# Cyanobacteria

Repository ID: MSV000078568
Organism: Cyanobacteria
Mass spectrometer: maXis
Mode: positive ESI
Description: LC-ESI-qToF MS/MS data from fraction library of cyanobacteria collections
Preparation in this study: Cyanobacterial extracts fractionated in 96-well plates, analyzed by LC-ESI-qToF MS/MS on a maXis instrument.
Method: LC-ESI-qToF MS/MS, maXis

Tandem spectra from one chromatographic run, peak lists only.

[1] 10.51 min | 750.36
mz	relative abundance [%]
709.38	100.0
711.38	66.5
710.38	49.3
712.38	25.0
713.39	9.9
226.95	9.8
693.35	9.0
695.35	7.7
746.84	5.9
242.93	5.8
696.33	4.7
225.38	4.4
379.91	4.2
747.85	3.9
413.27	3.8
618.72	3.8
667.43	3.7
666.17	3.6
424.55	3.5
709.50	3.4
746.91	3.4
748.71	3.4
610.88	3.4
710.50	3.4
694.35	3.3
442.85	3.1
555.20	3.0
582.76	3.0
713.98	3.0
475.82	2.9
634.85	2.9
456.84	2.8
683.42	2.8
748.82	2.8
362.92	2.8
425.03	2.8

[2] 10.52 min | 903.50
mz	relative abundance [%]
226.95	100.0
903.55	29.1
770.85	24.0
362.93	18.4
363.93	14.6
493.23	13.7
430.92	13.3
885.54	12.3
227.96	12.1
550.75	11.9
520.25	11.5
539.25	11.5
702.86	11.3
176.94	11.1
216.92	10.7
237.11	10.4
903.68	10.4
703.87	10.2
901.53	10.0
903.33	10.0
521.26	9.8
53.25	9.4
336.92	9.4
388.87	9.4
490.41	9.2
559.24	9.2
570.86	9.2
838.84	9.2
424.91	9.0
56.32	8.8
133.98	8.8
158.97	8.8
578.43	8.8
592.28	8.8
517.23	8.6
524.81	8.6

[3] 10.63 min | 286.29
mz	relative abundance [%]
286.31	100.0
284.30	52.4
259.18	6.1
147.87	4.3
286.14	4.0
223.86	3.8
177.00	3.5
220.93	3.4
265.04	3.4
280.23	3.4
275.69	3.3
286.08	3.3
60.90	3.2
236.00	3.1
184.89	3.0
268.30	3.0

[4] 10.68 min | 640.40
mz	relative abundance [%]
640.45	100.0
638.47	6.0
227.96	3.1
508.14	3.0
362.93	2.8
507.13	2.7
637.96	2.7
640.35	2.6
371.16	2.4
567.89	2.3
218.91	2.2
530.53	2.2
636.30	2.2
242.93	2.2
562.75	2.2
603.34	2.2
578.99	2.1
620.64	2.1
640.59	2.1
244.10	2.0
569.31	2.0
173.16	1.9
243.94	1.9
400.21	1.9
482.52	1.8
637.41	1.8
166.59	1.8
500.00	1.8
600.15	1.8
207.14	1.7
238.91	1.7
360.78	1.7
436.86	1.7
395.85	1.7
574.47	1.7
636.75	1.7

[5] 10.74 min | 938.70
mz	relative abundance [%]
226.95	100.0
129.99	20.0
634.92	15.5
430.91	14.0
874.81	13.6
417.36	12.5
553.25	12.3
399.11	11.5
294.95	11.3
634.87	11.3
365.92	10.4
771.87	10.4
227.96	10.2
431.93	10.2
498.90	10.0
232.92	9.8
160.11	9.6
242.92	9.6
467.39	9.6
422.89	9.3
734.84	9.1
496.92	8.9
844.76	8.9
908.12	8.9
352.94	8.7
432.45	8.7
721.05	8.7
844.69	8.7
520.44	8.5
805.85	8.5
504.82	8.3
531.01	8.3
596.81	8.1
894.75	8.1
320.87	7.9
463.11	7.9

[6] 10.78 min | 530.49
mz	relative abundance [%]
530.52	100.0
226.95	45.0
158.96	10.1
227.97	7.4
228.12	7.4
528.55	7.2
107.97	7.1
528.82	6.9
530.11	6.9
469.11	6.8
228.96	6.5
459.28	6.5
145.08	6.3
108.07	6.2
497.32	6.0
527.35	6.0
527.82	6.0
294.94	5.7
184.89	5.4
352.36	5.4
378.81	5.4
384.37	5.4
396.97	5.4
530.38	5.4
320.89	5.3
523.55	5.3
438.69	5.1

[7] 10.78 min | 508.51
mz	relative abundance [%]
508.54	100.0
226.95	11.8
371.16	10.4
256.26	5.7
506.52	5.2
284.29	4.7
242.29	4.7
508.31	4.7
285.29	4.4
505.37	4.3
257.27	4.1
372.18	4.0
462.69	4.0
339.26	3.9
332.85	3.8
468.80	3.7
53.63	3.7
64.97	3.7
308.89	3.7
69.22	3.5
285.32	3.5
440.20	3.5
492.55	3.5
340.37	3.4
505.51	3.4
122.61	3.3
139.03	3.3
306.90	3.3
310.05	3.3
367.49	3.3
475.29	3.3
130.09	3.3
242.92	3.3
439.14	3.3
129.79	3.2
158.97	3.2

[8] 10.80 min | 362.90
mz	relative abundance [%]
226.95	100.0
158.96	52.4
362.70	10.8
363.19	7.7
184.89	6.0
226.82	5.1
359.94	4.9
335.22	4.8
86.96	4.8
224.45	4.6
90.98	4.5
361.29	4.5
361.32	4.5
131.69	4.4
286.31	4.4
87.67	4.3
253.87	4.2
363.17	4.2
227.95	3.8
244.96	3.7
137.11	3.5
161.11	3.5
267.98	3.5
318.86	3.5
252.87	3.5
360.33	3.5
361.23	3.5
363.24	3.5
191.15	3.4
316.26	3.4
361.19	3.0

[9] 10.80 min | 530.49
mz	relative abundance [%]
530.52	100.0
226.95	32.5
530.43	8.1
430.93	7.1
465.38	7.1
230.23	6.6
227.95	6.3
158.96	6.2
528.56	6.2
503.08	6.1
363.13	6.0
530.37	6.0
528.28	5.6
238.92	5.5
193.12	5.4
301.18	5.3
530.82	5.1
362.92	4.9
394.06	4.8
431.33	4.8
256.95	4.7
329.24	4.7
524.81	4.7
137.06	4.4
185.88	4.4
432.29	4.4
526.99	4.4
265.12	4.3
459.76	4.3
308.95	4.2
371.17	4.2
433.28	4.2
399.36	3.5
528.37	3.3

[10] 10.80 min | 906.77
mz	relative abundance [%]
226.95	100.0
903.56	37.2
362.92	33.3
634.88	33.1
770.84	26.3
702.87	22.0
904.57	21.4
520.24	20.2
430.92	17.2
498.91	16.2
294.95	15.4
158.96	15.0
492.24	14.7
662.29	12.7
496.82	12.5
232.90	11.5
606.28	11.1
598.85	10.9
635.27	10.7
485.08	10.1
704.84	9.9
200.96	9.7
624.86	9.7
811.53	9.7
460.23	9.5
463.10	9.5
378.91	9.3
566.89	9.3
676.84	9.1
499.26	8.9
508.29	8.9
884.52	8.9
56.07	8.7
352.89	8.7
219.72	8.5
532.25	8.5

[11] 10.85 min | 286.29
mz	relative abundance [%]
286.31	100.0
284.30	17.0
284.33	11.4
171.48	9.9
175.15	8.5
106.09	7.7
253.91	7.7
194.87	7.3
216.92	6.8
163.58	6.5
103.86	6.4
112.11	6.4
213.14	6.4
245.88	6.2
261.89	6.2
155.10	6.1
268.31	5.9
220.05	5.8
275.65	5.5
263.88	5.3
286.17	5.3

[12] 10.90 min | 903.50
mz	relative abundance [%]
226.95	100.0
903.57	52.2
430.91	28.5
901.55	26.5
702.86	24.3
503.25	19.7
575.27	19.7
634.87	15.1
661.29	15.1
241.17	14.9
520.25	14.0
515.24	13.8
362.93	13.6
521.25	13.6
607.27	12.7
498.90	12.5
513.22	12.5
606.28	11.6
158.96	10.8
770.86	10.8
410.48	10.7
492.25	10.7
825.28	9.9
324.85	9.7
825.53	9.6
364.09	9.2
228.96	9.0
725.84	8.8
63.93	8.6
455.23	8.6
548.28	8.6
320.86	8.5
635.88	8.5
302.18	8.3
519.26	8.3
772.91	8.3

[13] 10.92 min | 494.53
mz	relative abundance [%]
494.57	100.0
226.95	19.4
362.93	10.8
492.51	4.9
294.94	3.6
242.28	3.2
455.32	2.7
184.89	2.4
494.26	2.4
158.96	2.3
492.56	2.2
494.48	2.1
425.14	2.1
489.81	1.9
485.34	1.8
271.33	1.7
364.25	1.6
270.32	1.5
490.45	1.5
332.92	1.5
60.52	1.5
399.26	1.5
417.96	1.5
465.82	1.5
107.69	1.4
453.82	1.4
225.49	1.4
284.81	1.4
381.53	1.4
453.78	1.3
53.11	1.3
315.00	1.3
382.50	1.3
362.98	1.3

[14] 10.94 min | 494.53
mz	relative abundance [%]
494.57	100.0
226.95	11.4
362.93	4.0
158.97	3.9
242.29	3.4
494.45	2.6
455.31	2.5
294.94	2.5
492.52	2.5
494.29	2.2
494.35	2.1
436.49	1.8
491.82	1.8
381.30	1.8
397.35	1.8
422.67	1.8
430.93	1.8
190.90	1.7
262.12	1.7
426.73	1.7
240.27	1.7
492.30	1.6
471.59	1.6
268.26	1.5
148.54	1.5
390.63	1.5
446.09	1.5
473.83	1.5
494.79	1.5
471.26	1.4
475.28	1.4
491.54	1.4
256.26	1.4
268.30	1.4
256.30	1.4
358.14	1.4

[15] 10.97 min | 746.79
mz	relative abundance [%]
709.38	100.0
710.38	35.0
711.38	15.5
693.35	6.0
746.84	5.1
744.83	3.0
226.95	2.9
653.32	2.2
200.96	2.0
362.93	1.7
441.29	1.6
708.58	1.3
570.48	1.2
709.27	1.1
524.82	1.1
694.34	1.1
135.00	1.0
216.90	1.0
243.94	1.0
272.20	1.0
716.45	1.0
631.43	1.0
477.40	1.0
566.89	1.0

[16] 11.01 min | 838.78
mz	relative abundance [%]
226.95	100.0
566.89	57.9
702.86	49.1
634.87	47.2
158.96	40.9
430.92	24.6
362.93	20.9
770.85	19.5
838.58	11.1
498.90	10.7
836.41	9.3
363.94	9.1
704.87	8.9
343.25	8.8
545.85	8.8
540.60	8.4
500.91	8.2
305.16	8.1
376.21	8.1
663.48	8.1
353.05	7.9
771.84	7.9
118.16	7.7
271.99	7.7
430.26	7.7
792.75	7.7
250.97	7.5
253.02	7.5
452.58	7.5
522.58	7.5
569.88	7.5
310.94	7.4
540.89	7.4
168.50	7.2
146.11	6.8
294.93	6.8

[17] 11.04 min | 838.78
mz	relative abundance [%]
226.95	100.0
566.89	31.8
362.92	23.5
702.87	21.3
430.92	18.6
634.89	17.6
770.84	14.3
158.96	14.2
470.94	11.3
567.89	11.3
431.92	10.8
322.70	8.1
227.95	7.9
836.61	7.9
175.13	7.5
136.21	6.8
702.92	6.8
227.20	6.5
301.08	6.5
699.52	6.5
651.84	6.3
669.46	6.3
664.62	6.1
452.53	5.9
456.83	5.9
784.66	5.9
67.19	5.7
376.88	5.7
378.30	5.7
478.40	5.6
567.84	5.6
364.94	5.5
283.26	5.3
329.24	5.3
430.15	5.3
448.96	5.3

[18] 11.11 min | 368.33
mz	relative abundance [%]
368.35	100.0
282.32	68.9
326.34	53.0
308.33	22.3
368.42	18.7
283.32	8.9
327.34	7.5
252.88	6.1
320.87	5.9
284.32	5.2
184.89	4.7
282.24	4.1
265.67	4.0
366.18	3.8
368.30	3.7
230.96	3.7
282.40	3.6
284.98	3.4
368.26	3.4
284.29	3.4
302.23	3.4
235.13	3.3
273.14	3.3
148.98	3.2
260.84	3.2
312.32	3.2
101.06	3.0
118.71	2.9
139.26	2.9
144.10	2.9
328.22	2.9
368.23	2.9
107.16	2.9
165.37	2.9
182.85	2.9
251.66	2.9

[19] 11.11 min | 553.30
mz	relative abundance [%]
497.28	100.0
508.54	28.7
498.28	19.1
499.28	10.6
550.62	10.6
551.63	9.4
551.35	8.7
441.21	8.2
553.38	7.9
509.54	5.9
385.15	5.8
550.34	5.5
455.63	4.5
256.26	4.3
255.29	4.0
551.03	4.0
439.21	3.9
298.35	3.8
338.34	3.8
371.16	3.7
80.22	3.7
433.51	3.4
464.52	3.3
500.28	3.3
516.51	3.3
551.53	3.3
158.97	3.1
340.88	3.1
498.96	3.1
536.57	3.1
538.30	3.1
551.58	3.1
551.67	3.1
251.12	3.0
254.28	3.0
277.18	3.0

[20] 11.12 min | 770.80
mz	relative abundance [%]
226.95	100.0
430.91	38.5
498.90	36.0
566.89	21.7
362.93	19.4
158.96	19.2
634.89	13.6
345.17	11.1
702.85	10.4
702.39	10.1
235.13	9.9
162.94	9.8
431.92	9.1
184.90	8.8
473.07	8.6
56.41	8.3
294.93	8.3
417.02	8.3
263.12	8.1
499.90	7.6
270.31	7.5
566.75	7.5
227.96	7.3
270.97	7.3
329.24	7.3
727.50	7.3
771.00	7.0
687.45	6.8
692.85	6.8
770.66	6.8
770.74	6.8
110.91	6.6
172.39	6.6
279.16	6.6
682.93	6.6
755.74	6.6

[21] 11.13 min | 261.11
mz	relative abundance [%]
261.13	100.0
180.99	9.7
259.13	8.8
259.28	8.6
261.09	8.1
86.23	7.6
98.18	6.8
80.90	6.6
259.11	6.6
150.06	6.5
231.11	6.5
253.90	6.5
155.22	6.1
149.08	5.9
189.99	5.6
122.93	5.5
166.08	5.4
198.46	5.4
261.02	5.4
259.03	5.1
217.09	4.9
259.08	4.7

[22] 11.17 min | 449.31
mz	relative abundance [%]
449.34	100.0
226.95	83.6
447.35	60.9
383.09	46.9
385.19	45.3
129.05	39.8
314.04	39.1
189.00	37.5
242.93	36.7
256.31	36.7
332.93	35.2
105.95	33.6
195.11	33.6
172.17	32.0
254.29	32.0
340.32	31.2
242.28	30.5
381.28	30.5
158.97	29.7
334.81	29.7
129.99	28.9
446.35	28.9
214.25	28.1
446.27	28.1
243.95	27.3
352.80	27.3
447.43	27.3

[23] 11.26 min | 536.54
mz	relative abundance [%]
536.58	100.0
284.30	10.1
533.84	4.6
534.58	3.2
201.06	3.0
116.11	2.8
307.57	2.8
369.16	2.7
125.10	2.6
536.27	2.6
411.69	2.5
454.79	2.5
213.86	2.5
404.92	2.5
415.06	2.4
490.81	2.4
520.58	2.4
534.38	2.4
498.90	2.3
327.35	2.2
438.50	2.2
283.31	2.2
284.34	2.2
340.37	2.2
527.33	2.2
82.25	2.1
368.38	2.1
397.24	2.1
438.29	2.1
372.17	2.1
381.80	2.1
494.54	2.1
232.13	2.0
366.41	2.0
413.10	2.0
466.55	2.0

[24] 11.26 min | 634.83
mz	relative abundance [%]
226.95	100.0
362.93	62.0
430.91	49.7
158.96	31.8
431.92	23.1
536.58	15.6
294.94	11.5
498.90	11.5
631.44	11.3
633.11	11.0
499.91	10.2
634.49	9.3
482.56	8.8
632.10	8.8
362.27	8.5
599.36	8.5
158.90	8.3
355.26	7.6
147.10	7.4
325.32	7.2
309.29	7.1
139.13	6.9
561.13	6.8
632.90	6.8
401.94	6.6
428.92	6.6
514.19	6.4
538.58	6.4
635.12	6.4
191.01	6.3
214.66	6.3
292.34	6.3
431.29	6.3
432.89	6.3
448.81	6.3
432.92	6.1

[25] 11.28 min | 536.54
mz	relative abundance [%]
536.58	100.0
284.30	18.2
453.78	5.5
254.28	4.3
534.60	3.2
533.82	3.2
536.70	3.2
208.95	2.9
154.16	2.7
264.94	2.7
283.19	2.6
489.81	2.6
361.18	2.6
207.62	2.5
265.96	2.5
333.82	2.5
413.15	2.5
420.22	2.5
492.48	2.5
311.09	2.4
534.18	2.4
137.10	2.4
536.31	2.4
326.36	2.3
352.81	2.3
533.87	2.3
492.55	2.3
200.86	2.2
297.29	2.2
206.55	2.2
450.49	2.2
265.80	2.1
270.31	2.1
331.86	2.1
338.11	2.1
386.05	2.1

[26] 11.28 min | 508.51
mz	relative abundance [%]
508.55	100.0
256.26	9.3
506.53	9.2
439.15	7.3
505.51	7.1
284.30	6.9
440.15	6.9
469.34	5.8
316.79	4.7
460.44	4.6
124.11	4.5
357.19	4.4
243.95	4.2
466.11	4.2
475.81	4.2
505.83	4.1
508.32	4.0
257.27	3.9
210.22	3.9
340.36	3.9
371.17	3.8
285.30	3.7
286.31	3.7
369.39	3.7
392.75	3.7
506.46	3.7
292.12	3.6
318.79	3.6
346.80	3.6
505.54	3.6
159.55	3.5
233.10	3.5
241.30	3.5
259.85	3.5
285.07	3.5
503.49	3.5

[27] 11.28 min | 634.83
mz	relative abundance [%]
226.95	100.0
362.93	93.3
430.91	63.6
158.97	57.5
294.94	34.1
631.12	22.4
431.92	17.5
536.59	14.2
537.58	13.6
632.12	13.1
363.93	12.5
402.37	11.2
159.97	11.0
228.96	11.0
611.83	11.0
482.52	10.8
599.41	10.8
498.90	10.6
499.91	10.6
224.92	10.1
381.24	10.1
226.90	9.7
264.27	9.7
90.98	9.5
272.19	9.5
631.16	9.5
184.89	9.3
340.32	9.3
566.89	9.1
633.03	8.8
117.94	8.6
216.92	8.6
431.98	8.6
556.42	8.6
180.95	8.4
378.72	8.4

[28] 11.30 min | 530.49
mz	relative abundance [%]
530.53	100.0
226.95	76.9
158.96	22.6
528.84	13.4
325.34	12.1
277.15	11.9
326.97	11.9
459.30	11.9
528.56	11.6
137.05	10.5
243.95	10.3
430.92	9.9
153.81	9.7
187.79	9.7
487.30	9.7
523.91	9.7
68.52	9.4
139.05	9.4
90.98	9.2
159.97	9.2
228.03	9.2
424.05	9.2
496.36	9.0
275.16	8.8
493.31	8.8
189.09	8.6
236.39	8.6
322.78	8.1
255.16	7.9
374.23	7.9
521.36	7.9
362.92	7.7
443.26	7.7
527.38	7.7
463.18	7.5

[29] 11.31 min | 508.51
mz	relative abundance [%]
508.54	100.0
256.26	17.6
284.29	11.1
506.57	7.8
506.47	6.4
161.62	5.4
308.92	5.4
253.64	5.3
300.33	5.2
475.30	5.1
191.10	5.0
206.98	5.0
235.44	5.0
419.22	5.0
252.88	4.9
303.20	4.7
502.18	4.7
306.89	4.5
479.38	4.5
508.71	4.5
257.18	4.4
372.16	4.4
505.33	4.3
451.80	4.2
492.56	4.2
506.31	4.2
257.27	4.1
505.52	4.1
269.96	4.0
399.27	4.0
135.10	3.9
188.88	3.9
194.97	3.9
378.91	3.9
426.80	3.9
469.33	3.9

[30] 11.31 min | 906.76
mz	relative abundance [%]
226.95	100.0
634.87	24.7
430.92	23.5
702.87	18.3
904.56	18.3
362.93	18.0
903.56	17.6
770.86	16.0
158.97	13.2
566.89	13.2
520.24	11.4
902.55	11.4
402.37	10.9
227.96	10.3
886.55	9.8
498.90	9.4
473.23	9.1
363.93	8.6
438.50	7.9
593.26	7.7
329.25	6.8
661.30	6.8
638.89	6.3
200.95	6.2
582.86	6.1
515.23	5.9
636.91	5.8
233.11	5.7
472.95	5.7
662.29	5.7
507.15	5.6
733.57	5.6
843.58	5.6
294.94	5.4
403.38	5.4
431.92	5.4

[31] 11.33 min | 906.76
mz	relative abundance [%]
226.95	100.0
362.93	64.1
903.56	51.8
430.92	47.2
294.94	39.8
770.85	35.5
702.86	32.9
575.27	22.3
566.89	21.5
838.84	19.9
904.56	19.5
906.82	19.3
906.69	17.5
431.93	16.7
906.57	14.5
663.31	14.3
606.28	13.0
887.53	12.9
228.96	11.4
607.28	11.2
839.83	10.8
661.30	10.6
391.27	10.4
634.87	10.2
887.56	10.2
591.26	10.0
121.09	9.6
330.25	9.6
363.93	9.6
662.32	9.6
772.86	9.6
581.41	9.4
226.78	9.2
507.15	9.2
592.27	9.0
771.85	9.0

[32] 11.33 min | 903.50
mz	relative abundance [%]
226.95	100.0
903.57	42.0
634.87	33.7
702.85	28.3
158.96	25.5
362.93	22.4
430.91	20.1
575.27	16.7
661.30	16.5
901.57	14.5
431.92	13.8
520.25	12.1
498.90	11.0
576.28	10.1
635.30	9.4
838.83	9.4
566.90	9.3
729.78	9.3
770.85	9.3
632.88	8.9
702.95	8.9
566.94	8.4
534.27	8.3
383.89	8.1
515.24	8.1
551.36	7.9
609.26	7.9
690.55	7.8
852.78	7.8
899.73	7.8
242.93	7.6
488.22	7.6
566.29	7.6
219.21	7.4
331.18	7.4
734.83	7.4

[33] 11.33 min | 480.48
mz	relative abundance [%]
480.51	100.0
256.26	19.9
158.96	7.6
214.25	7.1
242.93	7.1
71.94	6.8
81.72	6.8
226.26	6.8
226.94	6.7
480.42	6.7
344.13	6.5
478.12	6.5
478.48	6.4
368.89	6.1
478.27	5.9
480.65	5.9
447.91	5.6
273.16	5.5
282.31	5.5
382.40	5.3
394.43	5.3
438.35	5.3

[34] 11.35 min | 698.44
mz	relative abundance [%]
698.49	100.0
226.95	46.4
430.92	44.9
158.96	14.4
498.90	13.2
566.89	12.8
696.01	11.5
362.93	11.4
294.94	11.1
311.29	10.8
692.02	9.4
183.04	8.6
689.88	8.2
684.80	8.1
634.88	7.2
135.01	7.1
354.89	7.1
226.73	6.8
142.56	6.7
651.29	6.5
612.91	6.4
422.88	6.2
532.36	6.2
431.92	6.1
591.09	6.1
417.54	6.0
694.46	6.0
619.07	5.7
641.59	5.7
473.78	5.6
127.61	5.4
200.95	5.4
560.88	5.4
621.42	5.3
683.83	5.3
698.78	5.3

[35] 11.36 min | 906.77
mz	relative abundance [%]
226.95	100.0
362.93	61.8
634.88	37.2
903.57	33.6
661.31	28.8
158.96	25.8
770.85	25.8
575.27	25.6
702.86	25.6
904.56	24.3
662.31	22.3
294.94	21.3
566.89	17.9
906.82	17.3
606.28	15.9
838.84	15.3
516.24	13.9
138.29	13.5
227.96	13.5
515.25	12.9
95.24	12.5
775.58	12.1
906.59	12.1
649.47	11.7
498.90	11.1
540.23	10.9
575.31	10.9
174.12	10.3
294.97	10.3
609.26	10.3
153.07	10.1
548.28	9.5
592.27	9.5
638.53	9.5
301.17	9.3
327.20	9.3

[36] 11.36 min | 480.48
mz	relative abundance [%]
480.51	100.0
256.26	11.3
243.94	8.5
441.30	7.1
147.12	6.4
477.50	6.4
478.51	6.2
160.97	6.1
460.29	5.8
226.96	5.7
305.13	5.7
477.39	5.6
102.09	5.5
173.02	5.5
254.28	5.4
480.34	5.3
284.30	5.1
399.20	5.1
343.20	5.0
357.15	5.0
271.99	4.9
257.26	4.8
345.23	4.8
369.19	4.8
239.24	4.7
312.32	4.6
347.20	4.6
240.93	4.4
372.19	4.4
411.12	4.4
419.22	4.4
263.13	4.3
478.29	4.3
478.47	4.3
228.24	4.2
441.33	4.2

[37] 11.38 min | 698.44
mz	relative abundance [%]
698.49	100.0
226.95	28.3
430.91	20.6
294.94	9.0
566.89	8.7
498.90	8.0
311.29	6.2
696.54	4.1
312.31	4.0
698.36	4.0
518.86	3.9
423.86	3.8
696.02	3.8
312.85	3.7
444.25	3.7
615.40	3.6
662.16	3.6
292.57	3.4
330.25	3.4
432.78	3.4
698.66	3.4
233.18	3.4
265.96	3.4
565.11	3.3
292.96	3.2
669.97	3.1
690.56	3.1
158.96	3.0
430.97	3.0
536.57	3.0
362.93	2.9
293.87	2.8
397.31	2.8
545.13	2.8
568.90	2.8
661.55	2.8

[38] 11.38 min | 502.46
mz	relative abundance [%]
502.49	100.0
158.96	25.1
226.95	22.7
227.96	20.0
500.52	17.6
184.89	14.9
252.88	14.2
502.36	11.8
133.10	9.5
228.96	9.5
229.01	9.1
502.43	8.7
203.57	8.4
57.43	8.2
437.24	8.0
388.86	7.6
420.88	7.6
252.23	7.5
439.16	7.5
499.37	7.5
294.34	7.3
362.93	7.3
485.53	7.3
182.69	7.1
320.87	7.1
475.49	7.1
105.08	6.9
369.16	6.9
363.93	6.7
369.20	6.5
345.18	6.4
500.37	6.0

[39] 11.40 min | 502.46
mz	relative abundance [%]
502.50	100.0
226.95	25.1
500.52	16.1
158.96	6.3
184.89	6.3
320.86	5.9
499.35	5.4
252.87	5.2
227.96	4.3
228.96	3.9
434.91	3.9
499.32	3.6
502.36	3.6
301.14	3.3
499.26	3.1
502.41	3.1
192.64	3.0
230.00	3.0
242.93	3.0
135.05	2.9
468.81	2.9
154.21	2.8
358.35	2.8
502.28	2.8
176.98	2.7
203.10	2.7
463.20	2.7
502.56	2.7
160.97	2.6
233.11	2.6
500.36	2.6
263.17	2.5
345.37	2.5
422.39	2.5
500.30	2.5
500.57	2.5

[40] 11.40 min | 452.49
mz	relative abundance [%]
452.52	100.0
450.36	6.9
452.32	6.6
76.63	6.2
291.20	5.9
413.27	5.6
294.95	5.3
342.93	5.3
339.20	5.0
229.85	4.7
419.89	4.6
452.42	4.5
286.30	4.3
450.32	4.2
200.88	4.0
450.48	4.0
228.27	3.9
430.92	3.9
433.01	3.9
135.05	3.8
388.80	3.8
452.27	3.8
199.77	3.7
263.06	3.7
399.20	3.7
371.17	3.6
437.48	3.6
209.05	3.5
216.71	3.5
243.28	3.5
383.08	3.5
449.36	3.5
452.47	2.9
